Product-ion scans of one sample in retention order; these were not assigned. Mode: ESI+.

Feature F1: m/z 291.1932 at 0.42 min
strong (>30%): 133.0056 136.0638 142.1249 160.0113 160.1342 173.0881 175.9350 184.0775 201.0477 215.1346 218.0368 231.0908 232.1084 233.0765 259.9263 273.1677 273.2183 289.1843

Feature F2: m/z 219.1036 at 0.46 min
strong (>30%): 128.9880 132.1028 174.0003 176.1214 176.9394 177.0824 196.1987 199.9375 201.0928 202.0138 202.1637 217.1083
medium (5-30%): 132.0525 141.9167 173.0200 173.1247 177.9706 178.1219

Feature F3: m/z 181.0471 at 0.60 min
strong (>30%): 76.9186 97.9722 99.9338 122.0618 123.0509 138.0707 141.9594 145.9321 159.9685 162.9877

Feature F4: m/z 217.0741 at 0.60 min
strong (>30%): 101.0149 115.0021 116.0737 132.1075 156.9700 158.9257 167.0238 176.9342 181.1545 184.9452 184.9642 186.9288 187.7731 202.0789

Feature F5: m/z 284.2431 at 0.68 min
strong (>30%): 89.0651 90.1066 99.0842 125.1346 128.1105 133.9666 135.0883 137.1360 153.1294 180.0020 191.1724 210.1898 213.1922 215.2076 233.2133 247.2485 264.0718 265.2498

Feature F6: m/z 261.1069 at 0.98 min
strong (>30%): 145.0296 200.1515 212.1126 218.0426 218.1543 220.0719 226.9440 227.1509 245.0661
medium (5-30%): 218.1337

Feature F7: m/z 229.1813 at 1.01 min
strong (>30%): 97.9939 113.9652 116.0741 127.1191 128.9655 157.9613 168.0696 168.9737 176.9765 178.9516 184.1126 193.0977 203.9787 210.1493 211.1059 213.9657 214.1521 227.0788

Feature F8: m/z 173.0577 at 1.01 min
strong (>30%): 129.0242 132.0503

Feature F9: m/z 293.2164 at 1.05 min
strong (>30%): 132.1326 150.0253 160.1336 160.9136 198.0651 200.9687 249.0477 262.9797 271.8601 273.2245 277.1849 283.1537
medium (5-30%): 104.0959 161.1358 167.9070 170.8673 196.2155 239.8142

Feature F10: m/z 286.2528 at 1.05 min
strong (>30%): 103.0792 144.1108 186.9722 188.1714 196.0092 229.1226 243.2253 244.9850 249.1576 251.0900 257.2574 278.1134
medium (5-30%): 229.1467

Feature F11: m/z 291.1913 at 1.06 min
strong (>30%): 85.8809 109.0671 140.1066 160.1353 161.1376 181.0527 205.0543 243.9303 244.1044 246.1825 273.2159 274.2046
medium (5-30%): 98.1022 229.1105

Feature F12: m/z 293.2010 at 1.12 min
strong (>30%): 160.1346
medium (5-30%): 98.1003 115.1302 115.8851 138.0814 140.1063 143.1045 159.8578 161.1435 162.1758 164.0744 177.0931 195.1411 197.0835 199.0804 231.1211 273.2120 291.2441

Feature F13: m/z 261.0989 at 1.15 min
strong (>30%): 128.9927 135.0098 180.1329 185.9833 199.0439 215.1347 245.0756 259.1090

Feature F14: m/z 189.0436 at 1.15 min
strong (>30%): 100.9350 103.0571 117.0706 118.0668 119.0685 128.0655 128.9882 132.0847 136.9566 143.0738 144.0870 146.0600 148.9622 150.0059 165.9814 167.9743 169.0836 171.0756

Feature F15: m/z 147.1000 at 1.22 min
strong (>30%): 115.0363 128.9927 129.1216 138.1212
medium (5-30%): 111.0085

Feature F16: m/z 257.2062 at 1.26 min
strong (>30%): 89.0914 99.8583 120.0629 136.9613 164.9217 166.9751 168.1497 174.0503 185.7988 193.9033 197.0751 201.1889 219.2109 239.1551 239.2015 239.2354 255.0504
medium (5-30%): 178.9623

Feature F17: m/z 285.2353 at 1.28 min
strong (>30%): 104.0797 107.9664 111.1174 123.1193 146.0666 149.1296 153.1244 159.1464 177.1671 180.8920 181.1570 201.1831 226.1203 237.0272 278.8970
medium (5-30%): 173.1927 215.2074 223.1081

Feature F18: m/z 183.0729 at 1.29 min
strong (>30%): 97.9682 139.0768 141.9588 143.9579 149.0665 159.9717 160.0036 165.1695 181.0741 183.0717
medium (5-30%): 134.9888

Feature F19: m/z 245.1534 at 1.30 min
strong (>30%): 76.9238 132.9160 150.9284 183.1020 188.0212 209.0487 229.1135
medium (5-30%): 164.9829 165.2002 175.1071 184.1017 185.0182 227.1778

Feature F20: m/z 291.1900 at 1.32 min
strong (>30%): 89.9272 146.0546 160.1349 273.2147 274.2309
medium (5-30%): 140.9724 159.8652 161.1409 179.0660 208.8617 246.0701
weak (<5%): 202.9227

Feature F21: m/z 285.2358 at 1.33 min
strong (>30%): 95.0924 103.0772 108.0781 111.0881 116.9801 117.0942 145.1254 167.1472 184.1801 201.1803 243.2408 247.2421 248.2507 265.2144 265.9181 269.1469 280.0648 283.1136

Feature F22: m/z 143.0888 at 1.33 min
strong (>30%): 107.8878 125.0992 126.1047 131.9620 132.0434

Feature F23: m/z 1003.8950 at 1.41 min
strong (>30%): 183.1122 215.0557 718.6064 805.8267 876.9958 911.3951 920.0304 943.9840 944.1556 944.9857 945.0547 946.0460 946.9766
medium (5-30%): 531.2034 745.0920 780.8291 816.7434 944.0472

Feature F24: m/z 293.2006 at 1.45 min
strong (>30%): 160.1346 161.1357
medium (5-30%): 84.9484 140.1089 145.1062 157.9887 162.1376 171.7866 194.8158 203.9472 238.9304 239.1304 241.0019 247.0574 255.2408 273.2252 274.2150 284.0685

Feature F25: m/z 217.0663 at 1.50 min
strong (>30%): 100.9508 132.9023 140.9795 174.9439 174.9966 198.0119 205.0828

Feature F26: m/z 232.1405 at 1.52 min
strong (>30%): 98.9852 100.9708 100.9888 128.9564 162.9699 190.9633 191.9352 207.9281 230.1237

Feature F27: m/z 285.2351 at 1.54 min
strong (>30%): 131.0028 150.1399 167.1422 179.8311 213.1079 216.2042 223.0934 224.9459 245.1814 247.2391 249.1829 264.9002 283.1572

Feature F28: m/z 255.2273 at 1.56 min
strong (>30%): 75.8872 99.9935 117.0921 125.1346 153.1319 163.1478 173.1525 195.9118 238.8968 239.1011 239.1491

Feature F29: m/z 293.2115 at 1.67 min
strong (>30%): 160.1350 161.1410
medium (5-30%): 122.0640 123.0531 132.0800 139.0331 146.9989 147.0472 149.0131 158.1140 207.0654 221.0295 224.9728 235.9013 249.0730 250.1482 251.0807 274.2072

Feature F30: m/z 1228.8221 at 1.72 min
strong (>30%): 266.0739 343.2169 488.1867 628.9578 760.9555 793.7216 872.9637 925.4286 927.4153 943.2693 943.9820 982.7592 1000.7261 1063.2723 1078.9747 1097.0157 1136.2107 1152.8665

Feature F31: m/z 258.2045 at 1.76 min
strong (>30%): 131.1119 139.0790 159.1487 183.9342 193.0172 197.2283 201.1546 214.1138 225.0440 239.1517 239.2071 256.1125 256.2653
medium (5-30%): 234.8659

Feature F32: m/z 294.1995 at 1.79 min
strong (>30%): 102.0976 120.0828 142.1252 160.1346 161.1382 161.9501 166.0888 181.1971 182.0875 202.9934 206.0099 211.9820 213.9567 247.0698 276.9893 277.2245 292.0923 292.1273

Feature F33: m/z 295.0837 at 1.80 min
strong (>30%): 160.1326 293.2418
medium (5-30%): 110.9225 122.9671 136.0359 161.1359 162.1606 166.0903 187.1029 187.1710 208.8705 237.0856 256.1193 257.2511 266.1259 279.2263 282.0566 293.1421

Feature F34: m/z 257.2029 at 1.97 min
strong (>30%): 85.1137 123.1216 126.9576 151.0337 157.1246 178.1300 193.9088 194.9743 195.1133 196.1013 212.9975 237.2112 247.1327 255.1298
medium (5-30%): 203.1950

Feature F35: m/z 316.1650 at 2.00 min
strong (>30%): 105.0381 114.0608 116.0780 118.0912 157.9914 183.9669 213.0412 216.1176 241.2773 272.0802 272.7272 297.3274 314.1811 314.2375 316.1630

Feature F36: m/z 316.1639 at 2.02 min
strong (>30%): 123.1172 137.0661 154.9596 183.0962 192.0347 199.0046 219.1166 221.0799 226.9922 227.1751 237.0244 238.1256 266.0611 288.9293 289.0240 292.8698 299.2521 305.7275

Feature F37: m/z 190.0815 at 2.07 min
strong (>30%): 98.9832 144.1026 145.1100 150.9677 165.9788 169.0514 178.0556 181.0849
medium (5-30%): 118.0847 161.1258

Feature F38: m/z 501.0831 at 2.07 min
strong (>30%): 102.0575 137.0730 154.1184 186.0836 246.0078 257.0979 261.1469 321.2109 323.1684 364.9403 379.1841 441.3077 455.3128 462.0680 466.1149 466.8799 480.8848 481.2034

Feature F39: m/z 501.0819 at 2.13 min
strong (>30%): 200.9773 217.0390 233.0037 273.1153 297.0565 345.0483 350.0156 368.2935 412.2028 413.2418 433.1317 439.9838 441.2996 444.2895 445.1791 446.9906 448.9196 459.1513

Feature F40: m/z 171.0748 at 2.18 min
strong (>30%): 111.0503 113.0979 132.0051 141.0556 155.1057 169.0509
medium (5-30%): 155.8972

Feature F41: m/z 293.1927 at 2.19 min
strong (>30%): 160.1322 161.1384
medium (5-30%): 98.0805 100.1029 139.0393 140.0383 140.1043 143.9341 155.9544 159.0210 160.0163 161.0273 167.9715 194.0140 207.0596 253.8663 273.2147 278.0172

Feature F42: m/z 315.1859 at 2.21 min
strong (>30%): 102.0937 105.0707 166.0646 182.0582 185.0805 187.1001 194.0614 203.0617 209.0842 217.0476 223.1022 227.0909 231.0695 255.1329 255.1742 281.1035 282.1100 296.3021

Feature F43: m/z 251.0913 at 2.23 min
strong (>30%): 129.1148 132.0184 156.0863 177.0587 195.0078 209.0835 209.1123 212.0404 213.0645 219.0548 221.1065 223.0965 233.1192 235.1196 249.1029
medium (5-30%): 114.9488

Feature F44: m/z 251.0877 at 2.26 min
strong (>30%): 114.0227 116.9739 122.0444 171.0289 223.0669 228.1391

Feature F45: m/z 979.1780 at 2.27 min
strong (>30%): 292.9041 443.1161 471.1083 483.1530 486.1386 501.1550 502.1526 976.7501
medium (5-30%): 113.0770 351.1374 381.1402 440.9823 441.1746 520.1994 520.9849 616.0599 635.1777 800.0035

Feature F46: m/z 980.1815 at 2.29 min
strong (>30%): 186.0486 412.1184 490.0141 501.1582 502.1569 873.6536
medium (5-30%): 302.8883 446.0240 449.0382 471.1347 505.1640 607.9421 631.9971 760.1613 764.0398 922.0134 962.8934 974.0344

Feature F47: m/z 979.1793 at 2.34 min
strong (>30%): 501.1544 502.1505 503.1682 820.6904
medium (5-30%): 185.0861 205.0517 242.1591 318.1229 337.9729 423.1181 486.8383 497.2424 540.8562 764.1711 824.9373 877.9813 975.3008 976.3452

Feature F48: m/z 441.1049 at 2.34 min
strong (>30%): 109.0672 163.0564 187.1466 189.0501 199.0355 204.0670 215.1201 221.1953 238.0581 239.0723 260.0741 314.0367 323.2473 384.0008 399.2403 402.2959 422.0790 439.2161

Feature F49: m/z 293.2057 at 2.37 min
strong (>30%): 160.1348
medium (5-30%): 84.9962 94.1015 102.0937 106.0992 116.0565 139.0370 142.1230 160.1648 161.1426 165.0571 176.0195 191.1119 199.0550 202.8463 230.0634 247.0827 274.2179

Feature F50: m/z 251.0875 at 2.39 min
strong (>30%): 75.0333 117.9658 118.0695 131.0051 171.0156 175.9746 176.1489 182.0663 184.0128 192.0566 194.0945 195.1549 204.8094 213.0527 215.1200 232.0720 233.1099 244.1262

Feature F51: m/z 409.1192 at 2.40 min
strong (>30%): 117.0081 118.0933 124.9966 135.1207 137.0590 189.0843 194.1527 212.7623 223.1052 231.1392 239.1429 261.1629 265.9571 304.8546 337.1208 349.0220 376.3104 407.2199

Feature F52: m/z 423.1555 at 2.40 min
strong (>30%): 167.0701 202.9568 209.2272 216.0696 217.1180 220.9052 227.1209 231.1089 252.0875 258.0592 289.0678 303.0367 313.2012 329.0474 344.0618 348.0672 420.7510 421.1129

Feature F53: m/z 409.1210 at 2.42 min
strong (>30%): 109.0277 124.0397 149.0326 181.0823 183.0747 249.1139 250.0728 251.0461 252.1414 295.1935 317.0837 334.9650 347.1102 363.7819 364.9442 366.1465 384.2191 406.4856

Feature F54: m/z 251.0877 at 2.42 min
strong (>30%): 121.1074 123.0731 139.1075 145.0177 155.8203 160.0818 178.0770 183.0477 194.9411 199.0327 205.9988 207.0999 214.9304 232.0751 235.0464 249.1264
medium (5-30%): 198.9569

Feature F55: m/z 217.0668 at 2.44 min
strong (>30%): 156.0342 157.0849 160.9594 169.0956 174.9979 176.9398 178.0533 197.1228 215.1291

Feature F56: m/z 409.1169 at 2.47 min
strong (>30%): 106.0339 137.0686 227.1005 235.0712 237.0340 241.1386 267.0980 274.0504 278.1606 284.2136 320.0642 339.2147 347.9232 369.0621 382.1824 389.2092 394.1597 407.1927

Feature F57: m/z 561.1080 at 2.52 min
strong (>30%): 176.0591 178.1778 183.0584 235.0707 265.1446 267.0682 267.1137 277.0989 304.0352 321.0968 341.0013 408.8439 427.1470 433.3799 453.9127 485.0701 499.1172 500.2952

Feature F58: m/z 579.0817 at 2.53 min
strong (>30%): 127.1236 227.1210 269.0915 277.1155 287.0583 289.0746 293.1455 322.1187 340.1970 363.0496 381.1319 394.1114 399.1406 444.1759 468.1837 561.1324 575.2201 577.2742

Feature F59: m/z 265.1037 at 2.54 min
strong (>30%): 123.1215 137.9597 163.0436 167.1087 175.0782 183.1122 193.0825 200.8700 217.1268 219.1489 226.7492 227.0699 229.1251 235.1306 236.0938 242.0815 249.1120 249.1451

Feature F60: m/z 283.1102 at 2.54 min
strong (>30%): 88.9055 89.0895 93.0812 98.9792 122.1057 189.0925 195.0993 209.0517 211.0937 236.0785 247.2377 265.1395 268.0739 274.2870 281.1333
medium (5-30%): 231.0817 241.0206 251.0806

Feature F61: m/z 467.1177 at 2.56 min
strong (>30%): 96.9448 111.0734 164.9242 259.0768 271.0111 285.0725 325.0241 325.0887 326.6801 364.1006 377.1487 391.1738 425.1834 451.1526 453.7812 459.3429 464.1750 464.6896

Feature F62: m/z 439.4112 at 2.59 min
strong (>30%): 140.1468 192.1808 274.8511 282.0969 310.2010 343.0705 346.0618 377.7055 380.2235 381.3497 384.4571 385.2456 411.7463 430.7205 434.9733 435.2331 435.4789 437.2376

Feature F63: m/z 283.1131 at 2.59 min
strong (>30%): 116.0780 117.1008 205.1999 259.0833 281.1349
medium (5-30%): 105.0688 121.1030 125.1030 160.9870 185.1890 191.9630 193.0950 207.0684 209.1899 235.0067 252.0940 266.1423 283.1105

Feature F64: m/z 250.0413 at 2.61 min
strong (>30%): 103.0535 109.0714 112.9923 133.0538 136.0430 144.9818 153.0581 170.9975 180.0448 184.0550 191.0487 194.9522 206.0531 206.0823 217.9899 232.0782 233.1192 234.1077

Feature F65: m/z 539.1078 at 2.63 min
strong (>30%): 151.0380 191.1010 201.0395 220.0810 285.1064 289.0783 297.0599 297.1423 308.1227 311.1447 339.1740 355.0898 480.2657 493.1993 507.4875 511.1882 535.2893 537.2617

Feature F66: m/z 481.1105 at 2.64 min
strong (>30%): 120.0891 137.0626 161.1319 180.0956 181.1145 207.1114 211.0968 222.0663 237.0851 256.0686 285.1164 315.1226 331.0831 341.1118 414.1566 447.4705 451.2375 478.8190

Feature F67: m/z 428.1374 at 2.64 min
strong (>30%): 104.1123 129.1058 184.0715 218.0958 226.1057 262.0805 263.1092 272.1821 278.0706 293.8958 327.0905 329.1560 339.1960 365.1345 370.1673 410.1933 415.2549 426.0541

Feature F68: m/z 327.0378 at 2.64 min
strong (>30%): 107.0525 115.0555 163.1124 202.1895 215.1027 267.2668 283.0436 285.2768 286.2871 325.1623
medium (5-30%): 139.1521 167.0497 183.1798 197.0221 265.1370 272.0541 292.1586 324.2248

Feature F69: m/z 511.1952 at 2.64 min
strong (>30%): 131.0538 152.0529 165.0470 166.0815 178.0611 191.0983 210.9234 214.1202 224.0934 260.1255 271.1096 315.1322 317.1389 343.0982 359.0682 398.6561 430.1509 509.1386

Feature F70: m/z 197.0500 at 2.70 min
strong (>30%): 75.0367 111.0147 128.9520 133.0882 151.1120 167.8994 168.0748 170.9766 171.0547 179.0661 181.0929 187.1601 195.1246

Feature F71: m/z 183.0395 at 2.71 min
strong (>30%): 123.0455 141.9577 155.0388 155.0684 165.0980 170.0609 179.8525 181.0849
medium (5-30%): 97.9761 110.0398 110.9749 122.0640 153.0531 180.9992 181.0556

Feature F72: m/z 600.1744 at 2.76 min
strong (>30%): 249.1118 267.1223
medium (5-30%): 121.0285 129.0695 130.0775 133.0905 137.1080 139.0417 181.0554 187.0823 251.1197 269.9606 282.1302 318.0872 343.1014 418.1794 454.0187 563.1424

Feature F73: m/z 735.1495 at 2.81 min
strong (>30%): 192.0538 205.0458 208.0687 273.0952 345.1033 350.1790 356.1100 367.1521 372.9170 385.1172 390.1486 530.9695 617.2991 627.8702 642.1971 702.2225 716.0002 721.3938

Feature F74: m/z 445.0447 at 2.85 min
strong (>30%): 107.8983 166.0866 173.0700 175.1153 197.0752 213.0878 244.1078 263.1286 271.1588 315.0779 359.8040 362.1102 372.9983 374.8993 413.2460 424.1995 443.0615 443.1830

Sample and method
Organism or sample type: Homo sapiens
Instrument: maXis
Study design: Skin swabs from many body sites of two healthy volunteers were analysed by LC-MS/MS to map the molecular composition of the skin surface in 3D. Beauty products used by the subjects and blanks are also included.
Material: skin swab
Extract: ethanol-water (1:1)
Clinical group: healthy
Method: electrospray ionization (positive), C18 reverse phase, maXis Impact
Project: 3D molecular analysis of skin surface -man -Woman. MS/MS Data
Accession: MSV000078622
